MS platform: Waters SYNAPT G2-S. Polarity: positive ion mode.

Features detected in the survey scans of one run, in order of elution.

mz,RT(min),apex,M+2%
279.8662,19.09,5.9e2,-
357.8415,19.09,4.6e2,-
468.7620,19.09,3.2e2,-
418.8799,19.09,2.6e2,-
395.7983,19.09,2.5e2,-
453.7830,19.09,2.2e2,-
500.7639,19.09,2.0e2,-
281.0978,19.09,1.9e2,-
478.7493,19.09,1.5e2,-
365.1042,19.14,1.2e3,-
480.2781,19.14,5.2e2,-
434.7744,19.14,2.9e2,-
576.2284,19.14,2.5e2,-
356.8031,19.14,2.1e2,-
449.7804,19.14,1.9e2,-
297.8363,19.14,1.8e2,-
430.8009,19.14,1.8e2,-
312.8373,19.14,1.8e2,-
507.7526,19.14,1.7e2,-
296.9041,19.20,2.9e2,-
302.0775,19.20,2.6e2,-
389.8092,19.20,2.5e2,-
394.7826,19.20,2.5e2,-
489.7376,19.20,2.3e2,-
501.7580,19.20,2.1e2,-
305.8648,19.20,1.8e2,-
384.7973,19.20,1.4e2,-
407.8221,19.26,6.9e2,-
379.8178,19.26,3.7e2,-
332.9468,19.26,2.6e2,-
429.7700,19.26,2.6e2,-
324.8355,19.26,2.6e2,-
400.7985,19.26,2.3e2,-
356.9091,19.26,2.0e2,-
389.8222,19.26,1.9e2,-
402.7707,19.26,1.8e2,-
328.8763,19.34,3.9e2,-
527.1590,19.34,2.8e2,-
508.1031,19.34,2.6e2,-
524.7490,19.34,2.6e2,-
397.7961,19.34,2.5e2,-
371.8076,19.34,2.0e2,-
217.8595,19.34,1.8e2,-
398.8309,19.34,1.7e2,-
282.9071,19.34,1.5e2,-
635.1387,19.34,1.5e2,-
339.8320,19.39,7.6e2,-
392.8177,19.39,5.6e2,-
396.7897,19.39,5.2e2,-
417.7742,19.39,3.1e2,-
309.8537,19.39,2.9e2,-
379.7948,19.39,2.6e2,-
352.8303,19.39,2.4e2,-
351.8291,19.39,2.1e2,-
496.3335,19.39,2.0e2,-
435.7846,19.39,1.9e2,-
382.8314,19.39,1.8e2,-
473.8357,19.39,1.4e2,-
367.8248,19.45,3.4e2,-
251.9009,19.45,2.4e2,-
457.7877,19.45,2.3e2,-
484.7614,19.45,2.2e2,-
429.7988,19.45,1.0e2,-
402.8046,19.50,4.7e2,-
439.7924,19.50,4.0e2,-
295.8344,19.50,3.6e2,-
486.7624,19.50,3.0e2,-
357.8036,19.50,2.2e2,-
315.8522,19.50,1.9e2,-
330.8137,19.50,1.7e2,-
437.7785,19.50,1.5e2,-
320.8619,19.50,1.5e2,-
295.8738,19.56,3.1e2,-
370.0507,19.56,3.0e2,-
381.8171,19.56,2.4e2,-
441.2932,19.56,2.4e2,-
424.8964,19.56,2.1e2,-
296.9091,19.56,2.1e2,-
479.7481,19.56,1.9e2,-
421.7753,19.56,1.9e2,-
385.8038,19.59,3.5e2,-
430.9122,19.59,3.3e2,-
461.7757,19.59,2.9e2,-
336.8597,19.59,2.6e2,-
267.8709,19.59,2.3e2,-
281.0992,19.59,1.7e2,-
369.8353,19.66,4.2e2,-
424.7946,19.66,4.0e2,-
370.8364,19.66,3.6e2,-
347.8559,19.66,2.6e2,-
463.7746,19.66,2.6e2,-
332.8494,19.66,2.0e2,-
507.7847,19.66,1.9e2,-
439.8188,19.66,1.2e2,-
330.8488,19.71,4.2e2,-
296.9005,19.71,3.1e2,-
379.8287,19.71,2.7e2,-
485.7598,19.71,1.7e2,-
561.2628,19.71,1.7e2,-
337.8370,19.71,1.1e2,-
309.8658,19.75,4.1e2,-
576.2392,19.75,3.2e2,-
224.9112,19.75,3.2e2,-
408.8252,19.75,3.2e2,-
363.8652,19.75,2.7e2,-
269.8763,19.75,2.0e2,-
434.7808,19.81,2.7e2,-
480.9437,19.81,1.8e2,-
547.7364,19.81,1.3e2,-
375.8149,19.87,3.1e2,-
337.8552,19.87,2.8e2,-
354.8689,19.87,2.8e2,-
462.7795,19.87,2.4e2,-
401.8113,19.87,2.4e2,-
251.9014,19.87,1.9e2,-
490.8441,19.87,1.9e2,-
319.8165,19.87,1.7e2,-
335.8678,19.91,3.1e2,-
469.7834,19.91,2.9e2,-
388.8395,19.91,2.2e2,-
334.8209,19.95,4.1e2,-
363.8170,19.95,2.9e2,-
408.7946,19.95,2.2e2,-
539.2789,19.95,2.0e2,-
375.8434,19.95,1.6e2,-
546.7351,19.95,1.4e2,-
308.8610,20.01,4.5e2,-
329.8414,20.01,3.8e2,-
418.8795,20.01,2.9e2,-
424.7915,20.01,2.5e2,-
422.8530,20.01,2.0e2,-
359.8071,20.01,1.9e2,-
267.8764,20.06,4.8e2,-
339.8274,20.06,3.6e2,-
664.1715,20.06,3.4e2,-
370.8339,20.06,2.7e2,-
355.8036,20.06,2.7e2,-
613.1581,20.06,2.6e2,-
397.7977,20.06,2.5e2,-
320.8594,20.06,2.5e2,-
397.8280,20.06,2.2e2,-
341.8370,20.06,2.2e2,-
395.7984,20.06,1.9e2,-
425.7908,20.06,1.7e2,-
392.8139,20.14,5.7e2,-
319.8566,20.14,2.7e2,-
389.7787,20.14,2.6e2,-
379.7887,20.14,2.4e2,-
355.0685,20.14,2.1e2,-
235.8724,20.14,1.9e2,-
554.7451,20.14,1.9e2,-
209.9277,20.14,1.8e2,-
429.8058,20.14,1.7e2,-
468.7518,20.14,1.6e2,-
279.8663,20.17,7.1e2,-
357.8435,20.17,6.2e2,-
402.8037,20.17,5.4e2,-
264.8611,20.17,3.8e2,-
291.8608,20.17,3.3e2,-
507.7738,20.17,2.3e2,-
424.8967,20.17,2.3e2,-
401.7711,20.17,1.8e2,-
511.7529,20.17,1.3e2,-
385.8468,20.23,6.6e2,-
290.8576,20.23,5.8e2,-
453.7828,20.23,3.2e2,-
352.8314,20.23,3.1e2,-
370.8436,20.23,2.3e2,-
411.7542,20.23,2.0e2,-
380.8235,20.23,2.0e2,-
353.8306,20.23,1.9e2,-
431.8060,20.23,1.5e2,-
365.8364,20.23,1.2e2,-
399.7940,20.30,3.8e2,-
297.8356,20.30,2.9e2,-
309.8701,20.30,2.6e2,-
376.8507,20.30,2.4e2,-
499.7538,20.30,2.1e2,-
412.7931,20.30,1.9e2,-
521.7710,20.30,1.7e2,-
316.8670,20.30,1.7e2,-
576.2433,20.30,1.3e2,-
428.0352,20.35,6.0e2,-
286.9188,20.35,4.8e2,-
387.8429,20.35,3.2e2,-
470.7924,20.35,3.1e2,-
340.8323,20.35,2.6e2,-
368.8262,20.35,1.6e2,-
447.8005,20.35,1.5e2,-
242.8825,20.35,1.3e2,-
429.2383,20.43,4.9e2,-
430.9127,20.43,4.1e2,-
401.8002,20.43,3.4e2,-
496.3370,20.43,2.5e2,-
295.8732,20.43,2.4e2,-
387.8046,20.43,2.1e2,-
355.8081,20.43,1.9e2,-
396.7837,20.43,1.7e2,-
388.8309,20.43,1.2e2,-
367.8240,20.47,3.2e2,-
269.8736,20.47,3.0e2,-
576.2324,20.47,2.0e2,-
347.8547,20.51,5.3e2,-
328.8797,20.51,4.6e2,-
304.8908,20.51,3.1e2,-
394.7874,20.51,3.1e2,-
373.8130,20.51,3.0e2,-
417.8072,20.51,2.8e2,-
664.1622,20.51,2.7e2,-
457.7671,20.51,1.9e2,-
371.8200,20.51,1.7e2,-
347.8499,20.59,4.8e2,-
408.8277,20.59,3.8e2,-
368.8336,20.59,2.8e2,-
400.8030,20.59,2.2e2,-
252.8757,20.59,1.8e2,-
315.8426,20.59,1.8e2,-
467.7841,20.59,1.7e2,-
435.7842,20.59,1.6e2,-
334.8188,20.64,3.9e2,-
469.7962,20.64,3.8e2,-
309.8508,20.64,3.4e2,-
552.7476,20.64,3.0e2,-
312.8377,20.64,2.7e2,-
317.8189,20.64,2.1e2,-
310.8691,20.64,2.0e2,-
297.8743,20.64,1.8e2,-
560.2504,20.64,1.6e2,-
190.9324,20.69,5.7e2,-
363.8597,20.69,4.6e2,-
296.9048,20.69,4.5e2,-
251.9036,20.69,3.7e2,-
439.7968,20.69,2.9e2,-
398.8311,20.69,2.2e2,-
214.9148,20.69,2.1e2,-
400.7945,20.69,1.5e2,-
469.7898,20.77,4.7e2,-
295.8687,20.77,4.6e2,-
282.9028,20.77,4.4e2,-
296.9008,20.77,4.1e2,-
411.7939,20.77,3.5e2,-
340.8425,20.77,3.2e2,-
314.8715,20.77,2.8e2,-
325.8428,20.77,2.6e2,-
407.7838,20.77,2.4e2,-
350.8354,20.77,1.4e2,-
489.7309,20.77,1.2e2,-
269.9122,20.83,4.6e2,-
336.8613,20.83,3.6e2,-
209.9288,20.83,3.3e2,-
354.8655,20.83,3.2e2,-
218.8664,20.83,2.5e2,-
264.8973,20.83,2.3e2,-
425.7984,20.83,2.2e2,-
485.7642,20.83,1.6e2,-
375.8128,20.83,1.6e2,-
331.8395,20.90,2.4e2,-
474.7693,20.90,2.3e2,-
316.8682,20.90,2.1e2,-
464.7435,20.90,2.0e2,-
263.8660,20.90,1.9e2,-
471.7908,20.90,1.5e2,-
348.8504,20.90,1.4e2,-
357.8041,20.95,2.3e2,-
330.8689,20.95,2.1e2,-
367.8316,21.03,6.1e2,-
428.0393,21.03,4.3e2,-
602.7323,21.03,2.8e2,-
469.7632,21.03,1.7e2,-
302.0781,21.09,4.4e2,-
309.8665,21.09,3.8e2,-
613.1583,21.09,2.4e2,-
280.8625,21.09,2.3e2,-
480.7837,21.09,1.8e2,-
313.8842,21.15,5.6e2,-
385.8349,21.15,3.7e2,-
286.8808,21.15,3.5e2,-
241.8910,21.15,3.0e2,-
408.8226,21.15,2.8e2,-
323.8322,21.15,2.7e2,-
252.9007,21.15,2.5e2,-
319.8506,21.15,2.2e2,-
501.7588,21.15,1.9e2,-
377.8482,21.15,1.9e2,-
507.7726,21.15,1.8e2,-
314.8428,21.15,1.7e2,-
490.8417,21.15,1.3e2,-
294.8978,21.15,1.2e2,-
314.8754,21.23,5.4e2,-
269.8737,21.23,4.4e2,-
401.8068,21.23,3.9e2,-
345.8485,21.23,3.6e2,-
412.7972,21.23,2.6e2,-
404.8096,21.23,2.1e2,-
235.8774,21.23,2.0e2,-
486.7593,21.23,1.8e2,-
247.8949,21.23,1.8e2,-
547.7342,21.23,1.4e2,-
371.8018,21.23,1.3e2,-
282.9027,21.28,4.8e2,-
399.8040,21.28,4.7e2,-
179.9173,21.28,4.2e2,-
375.8494,21.28,3.9e2,-
280.8669,21.28,3.6e2,-
367.8024,21.28,3.1e2,-
477.7740,21.28,3.0e2,-
350.8216,21.28,2.6e2,-
251.9006,21.28,2.3e2,-
396.7965,21.28,2.2e2,-
245.8869,21.28,1.7e2,-
341.8291,21.28,1.4e2,-
335.8625,21.36,7.8e2,-
363.8131,21.36,3.3e2,-
411.7580,21.36,2.9e2,-
389.8159,21.36,2.5e2,-
400.8294,21.36,1.8e2,-
417.7750,21.36,1.6e2,-
311.8358,21.42,5.0e2,-
401.8016,21.42,4.5e2,-
312.8425,21.42,2.9e2,-
270.9759,21.42,2.8e2,-
318.8665,21.42,2.5e2,-
459.8059,21.42,2.3e2,-
537.7760,21.42,2.1e2,-
447.7847,21.42,1.6e2,-
417.8084,21.42,1.5e2,-
462.2654,21.50,4.0e2,-
467.7882,21.50,2.8e2,-
302.8493,21.50,1.7e2,-
489.7400,21.50,1.5e2,-
329.8453,21.56,6.3e2,-
275.8921,21.56,3.7e2,-
560.2584,21.56,3.2e2,-
450.0174,21.56,3.0e2,-
234.8978,21.56,2.5e2,-
395.7916,21.56,2.4e2,-
270.9023,21.56,2.3e2,-
332.8495,21.56,2.0e2,-
507.7466,21.56,1.9e2,-
428.8724,21.56,1.7e2,-
291.8555,21.56,1.6e2,-
403.7943,21.56,1.5e2,-
276.9174,21.56,1.4e2,-
201.8863,21.61,6.6e2,-
295.8722,21.61,5.1e2,-
269.9084,21.61,4.6e2,-
218.9320,21.61,4.4e2,-
332.9467,21.61,2.5e2,-
357.8481,21.61,2.5e2,-
268.8765,21.61,2.4e2,-
445.8068,21.61,2.3e2,-
469.7524,21.61,1.6e2,-
302.8886,21.69,3.7e2,-
439.7899,21.69,3.7e2,-
424.8925,21.69,3.3e2,-
309.8567,21.69,3.3e2,-
391.8138,21.69,3.1e2,-
461.7703,21.69,3.1e2,-
373.8129,21.69,2.9e2,-
389.8089,21.69,2.8e2,-
499.7632,21.69,2.6e2,-
381.8221,21.69,2.6e2,-
484.7664,21.69,2.5e2,-
318.8494,21.69,2.5e2,-
368.8272,21.69,2.3e2,-
468.7560,21.69,2.3e2,-
475.8109,21.69,2.2e2,-
380.8286,21.69,1.9e2,-
413.8260,21.69,1.5e2,-
408.7853,21.69,1.3e2,-
230.8910,21.75,5.2e2,-
328.8814,21.75,5.1e2,-
275.8878,21.75,3.0e2,-
266.9130,21.75,3.0e2,-
356.8058,21.75,2.2e2,-
459.7934,21.75,1.3e2,-
414.2703,21.83,5.7e2,-
301.8454,21.83,5.5e2,-
311.8331,21.83,3.9e2,-
407.7874,21.83,3.1e2,-
376.8458,21.83,2.6e2,-
409.7897,21.83,2.0e2,-
438.8224,21.83,1.8e2,-
297.8339,21.88,4.1e2,-
355.0679,21.88,3.1e2,-
310.8715,21.88,3.0e2,-
284.8782,21.88,2.6e2,-
348.8858,21.88,2.4e2,-
228.9327,21.88,2.3e2,-
315.8444,21.88,2.2e2,-
429.8006,21.88,2.0e2,-
174.9374,21.88,2.0e2,-
441.7876,21.88,1.9e2,-
447.8157,21.96,3.2e2,-
419.7771,21.96,2.2e2,-
262.8580,22.02,7.4e2,-
307.8665,22.02,6.9e2,-
296.9025,22.02,5.4e2,-
246.8912,22.02,3.3e2,-
336.8586,22.02,3.3e2,-
